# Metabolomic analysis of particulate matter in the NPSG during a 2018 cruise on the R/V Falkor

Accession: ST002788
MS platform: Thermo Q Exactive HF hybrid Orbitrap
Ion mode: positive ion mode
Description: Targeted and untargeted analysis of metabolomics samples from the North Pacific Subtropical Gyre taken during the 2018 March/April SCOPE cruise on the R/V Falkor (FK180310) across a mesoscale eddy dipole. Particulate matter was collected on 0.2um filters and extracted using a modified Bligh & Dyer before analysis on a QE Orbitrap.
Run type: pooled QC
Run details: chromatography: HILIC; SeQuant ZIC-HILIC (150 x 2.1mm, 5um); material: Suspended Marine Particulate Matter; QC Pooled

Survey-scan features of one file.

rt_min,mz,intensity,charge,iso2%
2.05,118.065,7.0e5,-,-
2.05,227.128,7.0e5,1,-
2.05,109.065,6.9e5,1,-
2.05,137.096,5.9e5,-,-
2.05,135.102,5.1e5,-,-
2.05,165.091,4.1e5,-,-
2.05,141.091,4.0e5,-,-
2.05,171.102,3.9e5,1,-
2.05,155.107,3.8e5,-,-
2.05,127.076,3.2e5,-,-
2.05,199.097,3.1e5,-,-
2.05,139.112,3.0e5,-,-
2.05,119.086,3.0e5,-,-
2.07,239.139,6.3e5,1,-
2.07,202.180,5.6e5,-,-
2.07,185.081,3.2e5,-,-
2.08,112.076,3.7e5,-,-
2.10,152.071,1.7e6,1,-
2.14,130.086,3.5e5,-,-
2.16,151.097,1.1e6,1,-
2.16,168.123,4.6e5,-,-
2.23,181.031,3.2e5,-,-
2.28,124.041,9.5e5,1,-
2.28,182.118,7.2e5,1,-
2.42,260.113,4.1e5,-,-
2.48,123.055,9.7e5,1,-
2.51,312.041,1.3e6,-,-
2.83,188.128,3.7e5,-,-
2.92,252.109,4.3e5,-,-
2.94,353.936,1.2e6,-,-
2.95,144.982,5.2e6,1,44
2.95,235.913,7.8e5,-,-
2.97,233.915,8.7e5,-,-
2.97,355.934,5.6e5,-,-
3.06,121.040,7.8e5,-,-
3.06,139.050,5.2e5,-,-
3.13,171.084,2.5e6,1,-
3.15,153.074,1.9e6,1,-
3.24,124.040,1.2e6,-,-
3.24,150.113,5.9e5,-,-
3.47,115.076,6.6e5,-,-
3.47,139.075,5.9e5,-,-
3.49,181.127,3.9e5,-,-
3.56,268.104,3.0e6,1,-
3.58,273.089,5.6e5,1,-
3.68,121.101,5.7e5,-,-
3.71,123.081,2.7e6,-,-
3.71,338.342,1.1e6,-,-
3.79,138.056,3.9e7,1,-
3.79,136.062,5.2e6,1,-
3.80,139.053,5.1e5,-,-
3.83,137.059,6.3e5,-,-
3.85,388.037,6.4e5,-,-
3.96,87.092,3.5e5,-,-
4.02,114.067,3.5e5,-,-
4.08,181.102,5.8e5,-,-
4.08,282.279,4.4e5,1,-
4.27,120.081,4.6e5,-,-
4.28,139.058,1.7e6,1,-
4.30,166.086,5.7e5,-,-
4.30,181.122,3.3e5,-,-
4.39,154.053,1.2e6,1,-
4.54,174.022,4.3e5,-,-
4.65,153.091,4.3e5,-,-
4.77,137.046,2.1e6,1,-
4.78,61.040,1.1e6,-,-
4.78,116.107,2.8e5,-,-
4.80,112.051,1.6e6,1,4
4.94,144.102,3.0e6,1,-
5.01,206.139,3.8e5,-,-
5.07,132.102,5.5e6,1,-
5.15,76.076,7.2e7,1,-
5.15,77.073,3.1e5,-,-
5.16,151.144,6.2e6,1,-
5.16,157.097,7.6e5,1,-
5.16,326.056,4.1e5,-,-
5.16,384.109,3.9e5,-,-
5.18,77.080,2.6e6,-,-
5.21,401.125,3.1e6,1,-
5.21,162.113,5.8e5,-,-
5.28,130.159,8.1e5,1,-
5.34,152.071,1.3e6,-,-
5.36,127.073,1.5e6,-,-
5.38,117.049,1.2e7,1,2
5.38,112.051,2.2e6,1,-
5.39,184.064,4.2e5,-,-
5.39,233.090,4.1e5,-,-
5.45,182.015,1.2e6,1,-
5.47,83.061,1.9e6,1,-
5.48,180.008,7.9e5,-,-
5.50,181.012,3.8e7,-,-
5.51,179.005,1.8e6,-,-
5.51,292.176,3.5e5,-,-
5.51,123.117,3.0e5,-,-
5.51,392.228,2.8e5,-,-
5.60,122.097,5.0e6,1,-
5.60,90.092,1.3e6,1,-
5.60,334.186,5.4e5,-,-
5.60,211.133,4.7e5,-,-
5.60,197.117,2.9e5,-,-
5.62,204.123,6.5e5,1,-
5.62,133.099,5.7e5,-,-
5.62,193.155,4.0e5,-,-
5.62,278.160,4.0e5,-,-
5.62,125.096,3.4e5,-,-
5.63,378.212,3.2e5,-,-
5.63,339.345,3.0e5,-,-
5.65,92.037,1.1e6,-,-
5.66,290.160,4.0e5,-,-
5.68,141.066,7.9e5,-,-
5.73,118.086,2.2e8,1,-
5.73,124.100,2.5e7,-,-
5.73,119.084,8.3e5,1,-
5.73,123.097,6.1e5,-,-
5.73,336.202,5.7e5,-,-
5.73,176.140,4.0e5,-,-
5.73,322.186,3.8e5,-,-
5.73,233.915,3.5e5,-,-
5.74,99.045,5.1e5,-,-
5.74,235.913,3.4e5,-,-
5.74,195.138,2.9e5,-,-
5.76,248.149,3.5e5,-,-
5.80,380.228,3.6e5,1,-
5.89,153.077,1.3e6,1,-
5.89,137.046,6.6e5,-,-
5.89,136.051,3.2e5,-,-
6.17,160.097,1.4e6,-,-
6.17,347.145,4.1e5,1,-
6.28,138.055,1.2e7,1,-
6.28,127.076,3.1e5,-,-
6.28,125.060,3.0e5,-,-
6.41,175.108,6.9e5,-,-
6.43,186.113,2.8e5,-,-
6.44,158.081,3.3e5,-,-
6.46,112.051,3.6e5,-,-
6.52,185.092,5.8e5,1,-
6.57,97.065,1.3e6,-,-
6.58,139.050,5.5e5,-,-
6.60,170.118,7.1e5,1,-
6.60,209.085,4.6e5,-,-
6.61,168.066,6.0e5,-,-
6.64,213.109,3.1e5,-,-
6.66,177.036,5.1e5,-,-
6.67,152.057,2.2e7,1,1
6.67,162.113,7.9e6,-,-
6.67,174.039,1.5e6,1,-
6.67,153.054,4.9e5,-,-
6.69,155.054,7.3e6,1,-
6.69,135.030,2.8e5,-,-
6.73,104.071,1.1e6,-,-
6.73,163.116,6.0e5,-,-
6.73,146.118,4.7e5,-,-
6.79,148.097,2.8e6,1,-
6.79,236.149,1.2e6,1,-
6.87,180.102,1.3e6,1,-
6.87,173.092,7.3e5,1,-
6.88,121.032,1.3e7,1,5
6.88,72.081,3.2e5,-,-
6.88,168.069,2.8e5,-,-
6.90,165.058,2.5e6,1,5
6.90,161.100,2.9e5,-,-
6.91,147.048,1.5e6,1,5
6.91,166.086,3.7e5,-,-
6.93,62.061,4.6e6,-,-
6.94,160.097,4.2e6,-,-
6.96,143.082,1.2e6,1,-
7.05,126.137,8.5e5,-,-
7.05,80.132,3.5e5,-,-
7.11,181.031,8.3e5,-,-
7.11,160.133,6.7e5,1,-
7.13,122.081,2.0e6,1,-
7.13,124.041,1.9e6,-,-
7.14,123.041,1.4e7,1,-
7.14,82.014,8.8e5,-,-
7.17,171.113,7.9e5,1,-
7.25,155.082,1.0e7,1,-
7.43,116.071,3.8e6,1,-
7.43,77.110,3.5e5,-,-
7.43,158.118,3.3e5,-,-
7.45,227.981,1.7e6,1,13
7.45,122.109,9.2e5,-,-
7.45,70.066,4.0e5,-,-
7.45,176.128,3.1e5,-,-
7.46,123.115,3.8e6,1,-
7.49,94.546,3.1e5,-,-
7.51,184.956,6.1e5,1,-
7.52,143.082,1.6e6,1,-
7.52,225.983,1.5e6,1,-
7.52,186.954,6.8e5,-,-
7.58,143.049,3.5e5,-,-
7.60,100.025,5.6e5,1,17
7.66,144.102,2.4e6,1,-
7.66,87.092,1.6e6,-,-
7.66,101.071,5.5e5,-,-
7.66,138.055,4.3e5,-,-
7.66,111.092,3.7e5,-,-
7.66,121.032,3.2e5,-,-
7.75,139.018,6.8e5,-,-
7.76,164.067,8.0e6,1,14
7.76,141.051,2.4e6,1,-
7.76,125.038,2.2e6,1,-
7.76,165.068,8.0e5,-,-
7.76,97.992,5.6e5,-,-
7.83,250.988,9.8e6,1,-
7.83,268.015,7.4e5,-,-
7.83,265.004,7.1e5,-,-
7.83,166.046,6.8e5,-,-
7.83,166.086,5.5e5,-,-
7.83,94.546,3.4e5,-,-
7.86,61.040,9.7e5,-,-
7.89,132.102,2.2e7,1,-
7.89,106.087,3.4e5,-,-
7.96,160.097,8.9e5,1,-
8.02,94.546,3.6e5,-,-
8.19,135.047,6.8e7,1,5
8.19,162.113,3.4e6,1,-
8.19,136.047,5.7e5,-,-
8.21,179.074,1.8e6,1,5
8.21,63.027,3.1e5,-,-
8.25,193.090,1.1e6,1,-
8.25,101.071,2.9e5,-,-
8.27,129.066,3.6e6,1,11
8.27,146.118,2.4e6,1,-
8.30,118.087,1.8e7,1,-
8.30,138.055,2.2e6,-,-
8.30,111.092,1.9e6,-,-
8.30,87.092,1.7e6,-,-
8.30,113.108,1.2e6,-,-
8.30,152.057,1.1e6,-,-
8.30,144.102,7.5e5,-,-
8.30,97.077,7.4e5,-,-
8.30,124.076,6.0e5,-,-
8.30,129.102,5.6e5,-,-
8.30,109.076,3.5e5,-,-
8.30,757.017,3.5e5,-,-
8.30,194.118,3.3e5,-,-
8.30,98.072,3.3e5,-,-
8.30,127.087,3.3e5,-,-
8.30,180.102,3.2e5,-,-
8.30,755.020,3.1e5,-,-
8.30,110.072,3.0e5,-,-
8.30,759.014,2.8e5,-,-
8.41,118.087,5.4e6,1,-
8.41,212.095,2.6e6,1,-
8.41,138.055,6.5e5,-,-
8.41,111.092,5.2e5,-,-
8.41,152.057,4.7e5,-,-
8.41,87.092,4.6e5,-,-
8.41,113.108,3.2e5,-,-
8.58,246.097,4.0e5,1,-
8.61,236.149,1.9e6,1,-
8.70,101.108,3.6e5,-,-
8.75,259.129,4.4e5,1,-
8.92,289.139,3.6e5,1,-
8.98,176.128,9.0e5,1,-
8.98,165.133,4.6e5,1,-
8.99,74.097,1.5e7,1,-
8.99,148.106,2.3e6,1,-
9.04,389.056,3.6e5,-,-
9.05,711.070,9.5e6,-,-
9.05,717.061,5.1e6,-,-
9.05,709.073,4.8e6,-,-
9.05,338.050,3.3e6,-,-
9.05,707.076,1.1e6,-,-
9.05,391.053,8.6e5,-,-
9.05,395.048,4.7e5,-,-
9.05,100.076,4.5e5,-,-
9.07,116.119,4.3e5,-,-
9.15,552.060,1.3e6,-,-
9.15,179.041,1.3e6,-,-
9.15,553.059,1.3e6,-,-
9.15,551.062,8.5e5,-,-
9.15,555.056,6.7e5,-,-
9.15,269.125,5.1e5,-,-
9.15,605.063,4.9e5,-,-
9.15,556.054,4.0e5,-,-
9.15,186.160,3.8e5,-,-
9.15,660.064,3.7e5,-,-
9.15,875.072,3.3e5,-,-
9.16,104.107,2.4e7,1,-
9.16,713.067,1.2e7,-,-
9.16,715.064,9.2e6,1,-
9.16,719.058,2.1e6,1,33
9.16,446.054,1.9e6,-,-
9.16,499.057,1.2e6,-,-
9.16,501.054,8.9e5,-,-
9.16,442.060,6.2e5,-,-
9.16,550.063,5.9e5,-,-
9.16,450.048,4.7e5,-,-
9.16,503.051,4.2e5,-,-
9.16,718.059,4.2e5,-,-
9.16,873.075,3.4e5,-,-
9.16,339.048,3.4e5,-,-
9.16,658.067,3.4e5,-,-
9.18,252.144,2.6e6,1,1
9.21,101.108,4.0e5,-,-
9.23,340.047,2.7e6,-,-
9.23,444.057,1.8e6,-,-
9.23,714.065,1.7e6,-,-
9.23,336.053,1.7e6,-,-
9.23,712.068,1.6e6,-,-
9.23,177.044,1.3e6,-,-
9.23,448.051,1.2e6,-,-
9.23,554.057,1.1e6,-,-
9.23,342.044,1.1e6,-,-
9.23,121.068,9.4e5,-,-
9.23,497.060,9.3e5,-,-
9.23,393.050,8.9e5,-,-
9.23,285.047,8.8e5,-,-
9.23,710.071,6.3e5,-,-
9.23,287.044,5.6e5,-,-
9.23,283.050,5.2e5,-,-
9.23,181.038,4.4e5,-,-
9.23,607.060,4.3e5,-,-
9.23,418.553,3.4e5,-,-
9.23,874.074,3.4e5,-,-
9.23,495.063,3.2e5,-,-
9.23,606.062,3.1e5,-,-
9.23,872.077,2.8e5,-,-
9.24,127.087,4.6e5,-,-
9.26,115.087,9.2e5,-,-
9.26,103.087,7.3e5,-,-
9.26,137.063,6.1e5,-,-
9.26,130.098,3.7e5,-,-
9.26,164.128,3.6e5,-,-
9.26,114.559,3.1e5,-,-
9.26,73.077,2.9e5,-,-
9.27,95.044,6.1e5,-,-
9.27,94.546,5.2e5,-,-
9.30,60.064,1.1e6,-,-
9.30,117.114,3.9e5,-,-
9.32,156.978,4.0e5,-,-
9.32,445.055,3.6e5,-,-
9.33,170.994,9.8e5,1,75
9.40,179.074,3.2e6,1,5
9.40,195.010,3.9e5,-,-
9.40,117.055,3.1e5,-,-
9.46,152.983,2.1e6,1,81
9.46,198.004,6.9e5,-,-
9.47,194.010,3.7e6,-,-
9.47,196.007,2.9e6,-,-
9.47,198.011,7.4e5,1,-
9.47,164.960,3.7e5,-,-
9.47,166.957,3.6e5,-,-
9.47,207.984,3.1e5,-,-
9.49,245.113,9.8e5,1,-
9.49,156.984,8.0e5,1,34
9.49,115.958,3.2e5,-,-
9.50,289.929,7.7e5,1,63
9.50,269.105,4.1e5,1,-
9.52,287.932,4.8e5,-,-
9.54,176.092,7.9e5,1,-
9.58,182.033,6.4e6,1,44
9.58,141.006,4.0e6,1,46
9.58,159.017,1.1e6,1,48
9.58,142.007,4.8e5,-,-
9.58,99.980,3.9e5,1,36
9.60,258.110,1.8e6,1,-
9.60,132.077,1.7e6,-,-
9.60,198.997,7.5e5,1,56
9.60,186.028,3.0e5,-,-
9.61,193.053,3.0e6,1,5
9.61,93.074,8.1e5,-,-
9.61,90.056,4.8e5,-,-
9.61,240.023,3.7e5,1,54
9.61,190.107,3.0e5,-,-
9.63,157.074,1.1e6,1,10
9.63,111.069,3.6e5,-,-
9.64,225.021,7.2e5,-,-
9.66,123.041,3.3e7,1,15
9.66,164.067,1.4e7,1,-
9.66,181.031,3.7e6,-,-
9.66,165.067,1.5e6,-,-
9.66,183.029,9.6e5,-,-
9.66,313.000,6.0e5,1,27
9.66,197.009,4.5e5,-,-
9.67,239.022,6.9e5,-,-
9.67,206.102,3.8e5,-,-
9.69,199.042,5.2e5,-,-
9.70,166.065,2.1e6,-,-
9.70,269.011,3.3e5,1,-
9.72,126.022,6.8e5,-,-
9.76,124.041,4.2e6,-,-
9.78,209.048,2.0e6,1,5
9.78,118.065,4.9e5,-,-
9.78,303.119,3.4e5,1,-
9.78,153.091,2.8e5,-,-
9.79,111.081,6.7e5,1,-
9.81,140.004,4.7e5,-,-
9.81,109.102,3.6e5,-,-
9.82,275.071,3.6e5,-,-
9.90,147.076,6.8e6,1,-
9.90,130.050,3.9e6,1,-
9.90,353.936,1.0e6,-,-
9.90,84.045,9.6e5,1,-
9.90,171.102,2.8e5,-,-
9.92,123.081,1.5e6,-,-
9.92,286.113,7.9e5,1,-
9.92,137.096,3.2e5,-,-
9.93,355.934,4.2e5,-,-
